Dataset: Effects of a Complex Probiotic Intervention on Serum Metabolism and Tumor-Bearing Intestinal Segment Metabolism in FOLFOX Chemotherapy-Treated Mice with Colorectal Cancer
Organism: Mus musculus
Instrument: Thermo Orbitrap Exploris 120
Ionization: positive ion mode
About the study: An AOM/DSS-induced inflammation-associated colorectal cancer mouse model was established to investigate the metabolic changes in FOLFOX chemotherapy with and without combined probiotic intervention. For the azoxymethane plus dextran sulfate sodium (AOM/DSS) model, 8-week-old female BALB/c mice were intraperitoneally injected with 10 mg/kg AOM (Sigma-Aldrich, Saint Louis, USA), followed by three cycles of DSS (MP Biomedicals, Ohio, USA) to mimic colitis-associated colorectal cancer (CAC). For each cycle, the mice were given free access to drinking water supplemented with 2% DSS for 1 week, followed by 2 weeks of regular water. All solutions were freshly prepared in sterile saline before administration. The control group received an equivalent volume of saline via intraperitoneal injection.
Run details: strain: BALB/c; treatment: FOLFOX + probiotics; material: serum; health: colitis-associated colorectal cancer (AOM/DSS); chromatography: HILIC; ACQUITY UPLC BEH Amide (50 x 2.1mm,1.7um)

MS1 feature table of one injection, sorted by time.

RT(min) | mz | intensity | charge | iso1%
0.63 | 766.535 | 1.1e6 | - | -
0.63 | 784.078 | 1.1e6 | - | -
0.63 | 190.019 | 1.1e6 | - | -
0.63 | 189.894 | 9.8e5 | - | -
0.63 | 81.395 | 9.3e5 | - | -
0.65 | 719.581 | 1.1e6 | - | -
0.65 | 81.842 | 1.0e6 | - | -
0.65 | 775.564 | 9.0e5 | - | -
0.66 | 777.584 | 1.4e6 | - | -
0.66 | 800.576 | 7.6e5 | - | -
0.67 | 428.778 | 1.0e6 | - | -
0.67 | 765.520 | 8.5e5 | - | -
0.67 | 72.081 | 4.4e5 | - | -
0.68 | 716.524 | 2.3e6 | - | -
0.68 | 774.564 | 2.2e6 | - | -
0.68 | 750.604 | 1.9e6 | 1 | 29
0.68 | 309.110 | 1.9e6 | 1 | 18
0.68 | 529.529 | 1.8e6 | 1 | 48
0.68 | 718.538 | 1.5e6 | 1 | 53
0.68 | 398.762 | 8.6e5 | - | -
0.68 | 702.540 | 5.9e5 | - | -
0.68 | 272.295 | 4.5e5 | - | -
0.69 | 573.555 | 1.8e6 | - | -
0.69 | 731.608 | 1.6e6 | - | -
0.69 | 826.598 | 1.3e6 | 1 | 48
0.69 | 150.058 | 1.3e6 | - | -
0.69 | 388.255 | 6.9e5 | - | -
0.69 | 90.091 | 6.5e5 | - | -
0.69 | 689.559 | 6.5e5 | - | -
0.69 | 78.175 | 6.3e5 | - | -
0.69 | 838.559 | 5.2e5 | - | -
0.69 | 850.591 | 3.7e5 | - | -
0.69 | 401.262 | 2.6e5 | - | -
0.69 | 414.337 | 1.9e5 | - | -
0.69 | 256.264 | 1.6e5 | - | -
0.70 | 274.274 | 2.2e6 | 1 | 18
0.70 | 86.060 | 1.7e6 | - | -
0.70 | 866.625 | 1.6e6 | 1 | 46
0.70 | 701.558 | 1.3e6 | 1 | 22
0.70 | 822.607 | 1.2e6 | 1 | 67
0.70 | 258.279 | 9.2e5 | - | -
0.70 | 836.549 | 7.4e5 | 1 | 52
0.70 | 617.584 | 7.3e5 | - | -
0.70 | 320.295 | 5.2e5 | - | -
0.70 | 226.159 | 4.5e5 | - | -
0.70 | 840.651 | 4.2e5 | - | -
0.70 | 342.337 | 3.9e5 | - | -
0.70 | 799.606 | 3.6e5 | - | -
0.70 | 627.535 | 3.5e5 | - | -
0.70 | 696.438 | 3.1e5 | - | -
0.70 | 219.096 | 2.2e5 | - | -
0.70 | 150.055 | 1.7e5 | - | -
0.70 | 219.077 | 1.4e5 | - | -
0.71 | 802.593 | 2.5e6 | 1 | 46
0.71 | 244.264 | 1.5e6 | - | -
0.71 | 729.595 | 6.4e5 | - | -
0.71 | 793.555 | 5.2e5 | - | -
0.71 | 661.608 | 3.3e5 | - | -
0.71 | 97.076 | 3.2e5 | - | -
0.71 | 429.373 | 2.9e5 | - | -
0.71 | 854.621 | 2.6e5 | - | -
0.71 | 421.259 | 2.4e5 | - | -
0.72 | 99.055 | 5.6e5 | - | -
0.72 | 344.228 | 3.9e5 | - | -
0.72 | 830.565 | 3.4e5 | - | -
0.72 | 272.186 | 3.3e5 | - | -
0.72 | 169.076 | 3.0e5 | - | -
0.72 | 157.076 | 2.7e5 | - | -
0.72 | 501.300 | 2.4e5 | - | -
0.72 | 147.055 | 2.3e5 | - | -
0.72 | 818.660 | 2.1e5 | - | -
0.72 | 338.342 | 2.0e5 | - | -
0.72 | 205.118 | 2.0e5 | - | -
0.72 | 126.055 | 1.8e5 | - | -
0.72 | 148.060 | 1.7e5 | - | -
0.73 | 86.096 | 1.6e6 | - | -
0.73 | 108.056 | 1.5e6 | - | -
0.73 | 218.092 | 1.4e6 | - | -
0.73 | 842.626 | 9.2e5 | 1 | 55
0.73 | 171.149 | 8.1e5 | 1 | 15
0.73 | 173.071 | 8.0e5 | - | -
0.73 | 318.300 | 5.8e5 | - | -
0.73 | 158.060 | 4.7e5 | - | -
0.73 | 163.042 | 2.7e5 | - | -
0.73 | 191.023 | 2.6e5 | - | -
0.73 | 279.093 | 2.3e5 | - | -
0.73 | 600.470 | 1.7e5 | - | -
0.73 | 795.072 | 1.6e5 | - | -
0.73 | 796.623 | 1.2e5 | - | -
0.74 | 226.180 | 2.1e6 | 1 | 18
0.74 | 244.191 | 1.8e6 | 1 | 13
0.74 | 300.290 | 7.6e5 | - | -
0.74 | 795.571 | 6.8e5 | - | -
0.74 | 177.066 | 5.7e5 | - | -
0.74 | 122.071 | 5.4e5 | - | -
0.74 | 279.159 | 5.2e5 | - | -
0.74 | 198.185 | 4.5e5 | - | -
0.74 | 180.175 | 4.0e5 | - | -
0.74 | 132.102 | 2.4e5 | - | -
0.74 | 445.289 | 2.4e5 | - | -
0.74 | 444.785 | 1.9e5 | - | -
0.74 | 104.107 | 1.8e5 | - | -
0.74 | 758.223 | 1.8e5 | - | -
0.74 | 817.651 | 1.7e5 | - | -
0.74 | 918.610 | 1.6e5 | - | -
0.74 | 568.341 | 1.5e5 | - | -
0.74 | 628.538 | 1.4e5 | - | -
0.76 | 443.273 | 2.3e5 | - | -
0.76 | 140.082 | 2.3e5 | - | -
0.76 | 670.579 | 1.9e5 | - | -
0.76 | 779.590 | 1.5e5 | - | -
0.76 | 88.022 | 1.4e5 | - | -
0.76 | 777.622 | 1.3e5 | - | -
0.76 | 748.617 | 1.2e5 | - | -
0.77 | 102.128 | 2.4e6 | - | -
0.77 | 125.071 | 1.3e6 | - | -
0.77 | 137.071 | 5.4e5 | - | -
0.77 | 146.060 | 4.0e5 | - | -
0.77 | 712.454 | 3.8e5 | 1 | 53
0.77 | 172.087 | 3.5e5 | - | -
0.77 | 251.078 | 3.3e5 | - | -
0.77 | 325.105 | 2.2e5 | - | -
0.77 | 167.093 | 1.8e5 | - | -
0.77 | 221.092 | 1.6e5 | - | -
0.77 | 72.044 | 1.5e5 | - | -
0.77 | 100.112 | 1.5e5 | - | -
0.77 | 782.059 | 1.5e5 | - | -
0.77 | 803.054 | 1.4e5 | - | -
0.77 | 585.477 | 1.3e5 | - | -
0.77 | 566.514 | 1.2e5 | - | -
0.77 | 206.066 | 1.2e5 | - | -
0.77 | 858.498 | 1.1e5 | - | -
0.77 | 88.051 | 1.1e5 | - | -
0.78 | 130.086 | 3.3e5 | - | -
0.78 | 409.307 | 2.3e5 | - | -
0.78 | 191.082 | 2.3e5 | - | -
0.78 | 199.181 | 2.1e5 | - | -
0.78 | 475.283 | 1.8e5 | - | -
0.78 | 668.563 | 1.7e5 | - | -
0.78 | 337.274 | 1.6e5 | - | -
0.78 | 246.098 | 1.4e5 | - | -
0.78 | 162.076 | 1.1e5 | - | -
0.78 | 874.549 | 1.0e5 | - | -
0.79 | 767.542 | 4.2e5 | - | -
0.79 | 181.097 | 2.8e5 | - | -
0.79 | 344.316 | 2.6e5 | - | -
0.79 | 245.096 | 2.2e5 | - | -
0.79 | 423.276 | 2.0e5 | - | -
0.79 | 174.128 | 1.9e5 | - | -
0.79 | 882.508 | 1.6e5 | - | -
0.79 | 909.534 | 1.5e5 | - | -
0.79 | 317.088 | 1.2e5 | - | -
0.79 | 211.119 | 1.2e5 | - | -
0.80 | 790.559 | 2.6e5 | - | -
0.80 | 167.082 | 2.1e5 | - | -
0.80 | 92.037 | 1.9e5 | - | -
0.80 | 814.538 | 1.1e5 | - | -
0.80 | 242.175 | 1.1e5 | - | -
0.81 | 411.323 | 2.9e5 | - | -
0.81 | 883.518 | 1.8e5 | - | -
0.81 | 174.066 | 1.8e5 | - | -
0.81 | 282.120 | 1.7e5 | - | -
0.81 | 465.286 | 1.7e5 | - | -
0.81 | 205.086 | 1.3e5 | - | -
0.81 | 342.300 | 7.7e4 | - | -
0.82 | 192.047 | 4.1e5 | - | -
0.82 | 81.045 | 2.8e5 | - | -
0.82 | 810.644 | 2.2e5 | - | -
0.82 | 139.050 | 2.2e5 | - | -
0.82 | 124.087 | 2.0e5 | - | -
0.82 | 209.074 | 1.9e5 | - | -
0.82 | 870.549 | 1.1e5 | - | -
0.82 | 213.052 | 1.1e5 | - | -
0.82 | 846.659 | 1.0e5 | - | -
0.83 | 178.071 | 3.6e5 | - | -
0.83 | 881.506 | 3.0e5 | - | -
0.83 | 317.211 | 2.5e5 | - | -
0.83 | 789.547 | 1.5e5 | - | -
0.83 | 179.118 | 1.1e5 | - | -
0.83 | 132.987 | 1.1e5 | - | -
0.84 | 186.222 | 1.1e6 | 1 | 14
0.84 | 770.482 | 3.6e5 | 1 | 51
0.84 | 335.222 | 3.6e5 | - | -
0.84 | 416.301 | 2.9e5 | - | -
0.84 | 372.275 | 2.7e5 | - | -
0.84 | 102.091 | 2.5e5 | - | -
0.84 | 393.225 | 2.1e5 | - | -
0.84 | 301.217 | 2.1e5 | - | -
0.84 | 319.227 | 2.0e5 | - | -
0.84 | 519.405 | 1.8e5 | - | -
0.84 | 487.299 | 1.5e5 | - | -
0.84 | 139.112 | 1.5e5 | - | -
0.84 | 536.167 | 1.4e5 | - | -
0.84 | 400.306 | 1.4e5 | - | -
0.84 | 867.542 | 1.1e5 | - | -
0.84 | 144.102 | 9.0e4 | - | -
0.86 | 180.088 | 3.3e5 | - | -
0.86 | 820.641 | 2.9e5 | 1 | 61
0.86 | 118.086 | 2.2e5 | - | -
0.86 | 791.566 | 1.9e5 | - | -
0.86 | 333.207 | 1.8e5 | - | -
0.86 | 920.588 | 1.8e5 | 1 | 61
0.86 | 485.288 | 1.1e5 | - | -
0.86 | 85.076 | 1.1e5 | - | -
0.86 | 280.163 | 7.8e4 | - | -
0.86 | 141.102 | 7.7e4 | - | -
0.87 | 212.165 | 4.3e5 | - | -
0.87 | 230.175 | 3.7e5 | - | -
0.87 | 818.631 | 1.8e5 | 1 | 57
0.87 | 865.529 | 1.8e5 | 1 | 52
0.87 | 175.082 | 1.6e5 | - | -
0.87 | 237.149 | 1.5e5 | - | -
0.87 | 235.119 | 1.2e5 | - | -
0.87 | 686.440 | 1.0e5 | - | -
0.87 | 893.562 | 9.5e4 | - | -
0.87 | 195.123 | 9.3e4 | - | -
0.87 | 467.302 | 9.2e4 | - | -
0.88 | 144.982 | 5.5e5 | - | -
0.88 | 146.980 | 3.2e5 | - | -
0.88 | 193.046 | 1.4e5 | - | -
0.88 | 184.003 | 1.1e5 | - | -
0.88 | 389.258 | 9.6e4 | - | -
0.88 | 585.478 | 8.4e4 | - | -
0.88 | 840.572 | 8.0e4 | - | -
0.88 | 239.149 | 7.9e4 | - | -
0.89 | 902.578 | 7.4e5 | 1 | 51
0.89 | 209.023 | 1.8e5 | - | -
0.89 | 226.996 | 1.2e5 | - | -
0.89 | 527.436 | 1.1e5 | - | -
0.89 | 789.555 | 9.9e4 | - | -
0.89 | 659.514 | 7.9e4 | - | -
0.90 | 140.118 | 5.0e5 | - | -
0.90 | 202.217 | 3.4e5 | - | -
0.90 | 524.372 | 3.0e5 | 1 | 36
0.90 | 227.994 | 2.7e5 | - | -
0.90 | 95.060 | 1.2e5 | - | -
0.90 | 284.078 | 1.2e5 | - | -
0.91 | 154.098 | 2.2e6 | 1 | 9
0.91 | 88.076 | 1.6e6 | - | -
0.91 | 175.087 | 7.0e5 | - | -
0.91 | 750.567 | 4.0e5 | 1 | 43
0.91 | 213.059 | 3.3e5 | - | -
0.91 | 253.093 | 2.8e5 | - | -
0.91 | 130.065 | 2.7e5 | - | -
0.91 | 191.077 | 2.5e5 | - | -
0.91 | 725.561 | 2.0e5 | 1 | 44
0.91 | 175.050 | 2.0e5 | - | -
0.91 | 112.059 | 1.8e5 | - | -
0.91 | 201.062 | 1.8e5 | - | -
0.91 | 306.124 | 1.6e5 | - | -
0.91 | 907.527 | 1.5e5 | - | -
0.91 | 923.506 | 1.4e5 | - | -
0.91 | 678.470 | 1.4e5 | - | -
0.91 | 137.107 | 1.4e5 | - | -
0.91 | 885.550 | 1.2e5 | - | -
0.91 | 291.113 | 1.1e5 | - | -
0.91 | 142.123 | 1.1e5 | - | -
0.91 | 282.222 | 1.0e5 | - | -
0.91 | 120.081 | 8.5e4 | - | -
0.91 | 123.055 | 7.9e4 | - | -
0.91 | 796.625 | 7.2e4 | - | -
0.91 | 468.390 | 7.0e4 | - | -
0.92 | 137.046 | 6.1e5 | - | -
0.92 | 826.561 | 5.6e5 | 1 | 34
0.92 | 170.071 | 3.5e5 | - | -
0.92 | 821.532 | 3.4e5 | - | -
0.92 | 856.584 | 3.1e5 | 1 | 58
0.92 | 229.033 | 2.1e5 | - | -
0.92 | 493.293 | 2.0e5 | - | -
0.92 | 823.544 | 1.7e5 | - | -
0.92 | 650.440 | 1.6e5 | - | -
0.92 | 329.140 | 1.4e5 | - | -
0.92 | 113.046 | 1.4e5 | - | -
0.92 | 258.109 | 1.3e5 | - | -
0.92 | 794.626 | 1.3e5 | - | -
0.92 | 978.592 | 1.1e5 | - | -
0.92 | 547.245 | 9.8e4 | - | -
0.92 | 353.232 | 8.0e4 | - | -
0.93 | 844.527 | 1.3e6 | 1 | 54
0.93 | 828.553 | 9.5e5 | 1 | 54
0.93 | 848.559 | 5.6e5 | 1 | 51
0.93 | 457.024 | 5.1e5 | 1 | 16
0.93 | 145.076 | 4.7e5 | - | -
0.93 | 872.558 | 4.3e5 | 1 | 60
0.93 | 441.050 | 3.1e5 | - | -
0.93 | 491.278 | 3.0e5 | 1 | 32
0.93 | 511.304 | 2.7e5 | - | -
0.93 | 274.958 | 2.0e5 | - | -
0.93 | 300.254 | 1.8e5 | - | -
0.93 | 851.640 | 1.5e5 | - | -
0.93 | 189.066 | 1.5e5 | - | -
0.93 | 531.271 | 1.3e5 | - | -
0.93 | 188.082 | 1.2e5 | - | -
0.93 | 467.277 | 1.0e5 | - | -
0.93 | 390.157 | 9.4e4 | - | -
0.93 | 132.066 | 7.8e4 | - | -
0.94 | 130.159 | 7.9e5 | - | -
0.94 | 341.073 | 7.3e5 | - | -
0.94 | 509.289 | 4.1e5 | 1 | 29
0.94 | 258.984 | 2.0e5 | - | -
0.94 | 472.997 | 1.9e5 | - | -
0.94 | 379.029 | 1.8e5 | - | -
0.94 | 473.267 | 1.2e5 | - | -
0.94 | 317.114 | 1.1e5 | - | -
0.94 | 822.654 | 9.4e4 | - | -
0.94 | 838.559 | 9.1e4 | - | -
0.96 | 122.081 | 6.5e5 | - | -
0.96 | 287.078 | 2.8e5 | - | -
0.96 | 139.988 | 1.6e5 | - | -
0.96 | 601.279 | 9.9e4 | - | -
0.96 | 314.269 | 8.5e4 | - | -
0.97 | 120.066 | 4.0e5 | - | -
0.97 | 822.538 | 3.3e5 | - | -
0.97 | 385.307 | 3.2e5 | - | -
0.97 | 596.416 | 1.5e5 | - | -
0.97 | 307.094 | 1.2e5 | - | -
0.97 | 316.285 | 8.6e4 | - | -
0.98 | 268.083 | 1.7e5 | - | -
0.98 | 126.074 | 7.9e4 | - | -
0.98 | 629.503 | 7.7e4 | - | -
0.98 | 174.074 | 7.5e4 | - | -
0.99 | 151.061 | 1.3e6 | 1 | 8
0.99 | 283.104 | 8.5e5 | 1 | 11
0.99 | 83.060 | 6.9e5 | - | -
0.99 | 138.055 | 6.4e5 | - | -
0.99 | 321.060 | 6.3e5 | - | -
0.99 | 283.094 | 6.0e5 | 1 | 13
0.99 | 186.076 | 5.6e5 | - | -
0.99 | 305.086 | 3.1e5 | - | -
0.99 | 168.066 | 2.4e5 | - | -
0.99 | 218.212 | 1.3e5 | - | -
0.99 | 310.223 | 1.3e5 | - | -
0.99 | 453.344 | 1.2e5 | - | -
1.00 | 106.032 | 8.1e4 | - | -
1.00 | 312.254 | 7.6e4 | - | -
1.01 | 111.092 | 1.5e5 | - | -
1.02 | 181.029 | 3.4e5 | - | -
1.02 | 282.191 | 1.3e5 | - | -
1.02 | 867.541 | 8.7e4 | - | -
1.02 | 194.118 | 8.3e4 | - | -
1.02 | 636.315 | 7.8e4 | - | -
1.03 | 114.091 | 4.1e5 | - | -
1.03 | 158.013 | 2.6e5 | - | -
1.03 | 431.266 | 2.0e5 | - | -
1.03 | 175.985 | 1.8e5 | - | -
1.03 | 98.975 | 1.6e5 | - | -
1.03 | 596.344 | 1.5e5 | - | -
1.03 | 139.915 | 1.5e5 | - | -
1.03 | 146.081 | 1.0e5 | - | -
1.03 | 202.974 | 9.1e4 | - | -
1.03 | 206.046 | 8.3e4 | - | -
1.03 | 96.044 | 8.2e4 | - | -
1.03 | 687.203 | 7.5e4 | - | -
1.03 | 89.079 | 6.7e4 | - | -
1.03 | 659.515 | 6.7e4 | - | -
1.04 | 158.973 | 3.5e5 | - | -
1.04 | 176.070 | 2.9e5 | - | -
1.04 | 142.035 | 1.5e5 | - | -
1.04 | 88.051 | 1.1e5 | - | -
1.04 | 183.062 | 9.5e4 | - | -
1.04 | 103.039 | 8.5e4 | - | -
1.06 | 235.108 | 1.4e6 | 1 | 12
1.06 | 218.081 | 8.6e5 | 1 | 14
1.06 | 140.002 | 6.4e5 | - | -
1.06 | 375.130 | 1.9e5 | - | -
1.06 | 829.679 | 8.2e4 | - | -
1.06 | 107.967 | 8.0e4 | - | -
1.06 | 177.981 | 7.8e4 | - | -
1.06 | 760.222 | 7.4e4 | - | -
1.07 | 199.001 | 1.1e6 | - | -
1.07 | 184.064 | 8.8e5 | - | -
1.07 | 97.040 | 2.9e5 | - | -
1.07 | 100.076 | 2.6e5 | - | -
1.07 | 157.975 | 2.4e5 | - | -
1.07 | 176.983 | 1.9e5 | - | -
1.07 | 98.071 | 1.8e5 | - | -
1.07 | 222.020 | 1.7e5 | - | -
1.07 | 74.099 | 1.3e5 | - | -
1.07 | 104.107 | 1.2e5 | - | -
1.07 | 159.970 | 1.1e5 | - | -
1.07 | 389.258 | 8.1e4 | - | -
1.07 | 270.013 | 7.4e4 | - | -
1.07 | 430.378 | 6.3e4 | - | -
1.08 | 199.999 | 6.2e5 | - | -
1.08 | 200.997 | 4.1e5 | - | -
1.08 | 165.051 | 3.8e5 | - | -
1.08 | 90.055 | 3.6e5 | - | -
1.08 | 252.003 | 2.1e5 | - | -
1.08 | 538.484 | 9.3e4 | - | -
1.08 | 477.311 | 9.1e4 | - | -
1.08 | 286.238 | 9.1e4 | - | -
1.08 | 239.149 | 5.8e4 | - | -
1.09 | 174.185 | 9.3e5 | 1 | 12
1.09 | 776.561 | 2.1e5 | - | -
1.09 | 293.029 | 1.6e5 | - | -
1.09 | 556.443 | 1.3e5 | - | -
1.09 | 113.071 | 1.1e5 | - | -
1.09 | 270.113 | 1.1e5 | - | -
1.09 | 176.082 | 1.0e5 | - | -
1.09 | 126.066 | 9.4e4 | - | -
